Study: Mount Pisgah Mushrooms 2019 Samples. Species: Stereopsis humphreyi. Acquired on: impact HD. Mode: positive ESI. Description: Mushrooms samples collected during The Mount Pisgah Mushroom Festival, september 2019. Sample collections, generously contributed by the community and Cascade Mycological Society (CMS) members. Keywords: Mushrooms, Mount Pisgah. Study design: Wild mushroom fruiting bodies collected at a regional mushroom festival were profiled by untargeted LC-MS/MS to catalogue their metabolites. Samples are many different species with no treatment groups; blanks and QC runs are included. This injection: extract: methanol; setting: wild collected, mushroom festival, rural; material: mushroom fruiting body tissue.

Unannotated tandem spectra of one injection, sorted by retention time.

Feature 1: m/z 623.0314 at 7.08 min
strong (>30%): 540.004 623.031
medium (5-30%): 289.929 331.942 393.964 413.969 415.967 455.979 475.991 477.981 541.005 558.014 621.409 621.507
weak (<5%): 329.948 349.954 351.947 394.959 395.957 559.019

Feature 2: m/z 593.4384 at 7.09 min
strong (>30%): 225.129 409.286 593.438
medium (5-30%): 207.115 226.134 310.298 391.275 392.277 410.289
weak (<5%): 95.053 208.123 317.198 411.291 590.436 590.484 591.389 591.462

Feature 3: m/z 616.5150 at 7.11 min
strong (>30%): 319.213 335.210 477.987 540.004 613.449
medium (5-30%): 93.040 109.073 155.080 165.106 167.121 177.142 179.047 181.101 185.131 195.080 221.170 223.082 245.210 253.095 289.929 291.178 301.202 321.237 331.941 337.229 339.178 393.962 411.975 415.961 455.986 476.001 558.017 599.412 613.335 614.419 614.527

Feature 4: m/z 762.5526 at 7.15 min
strong (>30%): 762.553
weak (<5%): 184.052 332.242 575.505 576.501 601.502 603.535 661.482 759.444 759.544 760.464 760.523

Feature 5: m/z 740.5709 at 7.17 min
strong (>30%): 266.233 276.254 303.220 362.299 524.483 542.492
medium (5-30%): 95.054 109.074 120.941 133.074 163.987 252.218 259.228 277.258 290.271 294.267 304.221 359.249 380.306 461.203 475.239 496.484 497.486 512.481 525.483 543.496 544.494 560.503 597.483 599.498 601.515 639.500 640.505 722.561 737.478 738.547

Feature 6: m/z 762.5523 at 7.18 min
strong (>30%): 762.551
medium (5-30%): 184.053 575.505 576.502 599.467 601.520 661.483 759.460 759.524 760.502 760.590
weak (<5%): 81.038 120.943 135.094 163.984 175.127 185.055 195.078 219.118 283.105 317.198 321.231 333.226 335.220 337.253 351.197 354.231 425.211 577.505 587.462 602.539 603.527 604.540 623.496 629.454 760.545

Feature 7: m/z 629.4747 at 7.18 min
strong (>30%): 627.460 629.474
medium (5-30%): 319.215
weak (<5%): 123.015 133.073 173.136 193.067 237.094 267.111 291.185 292.187 293.191 299.288 311.246 312.243 321.227 375.245 479.215 531.360 571.454 599.336 613.473

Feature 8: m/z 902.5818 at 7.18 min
strong (>30%): 599.503 600.507
medium (5-30%): 188.071 220.020 601.511
weak (<5%): 95.056 184.055 206.084 263.222 268.041 286.053 304.066 602.513 818.538 819.541 866.559 899.609 902.579

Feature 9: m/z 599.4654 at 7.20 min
strong (>30%): 599.463
medium (5-30%): 317.197 319.214 597.451
weak (<5%): 95.055 105.036 109.073 122.073 124.062 133.059 134.977 135.094 137.109 147.092 165.029 195.077 282.263 293.124 295.137 301.203 318.204 320.216 321.226 343.211 347.210 365.100 387.107 453.198 487.370 529.368 557.373 596.578 597.238 597.330 597.389

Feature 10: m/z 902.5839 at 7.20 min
strong (>30%): 599.503 600.507
medium (5-30%): 188.071 220.017 304.069 601.509
weak (<5%): 95.055 152.047 184.051 206.084 263.223 268.044 286.057 337.266 818.547 819.538 866.557 899.610 900.603 902.577

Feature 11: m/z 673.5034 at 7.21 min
strong (>30%): 673.504
medium (5-30%): 335.210 670.478 671.487
weak (<5%): 109.073 119.057 122.069 125.069 175.126 209.059 237.095 319.216 320.219 321.230 333.193 336.209 337.260 338.267 339.268 343.214 351.243 359.217 360.206 390.231 391.237 392.246 393.248 533.456 559.397 573.486 575.496 652.467 653.466 654.484 657.514 671.393

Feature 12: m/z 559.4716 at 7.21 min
strong (>30%): 81.038 93.042 95.055 96.061 97.035 107.058 109.074 121.075 123.087 133.074 134.975 137.107 161.109 184.866 223.077 255.106 279.214 293.200 319.214 339.159 365.112 486.338 499.272 538.363 556.456 557.299 557.362 557.483
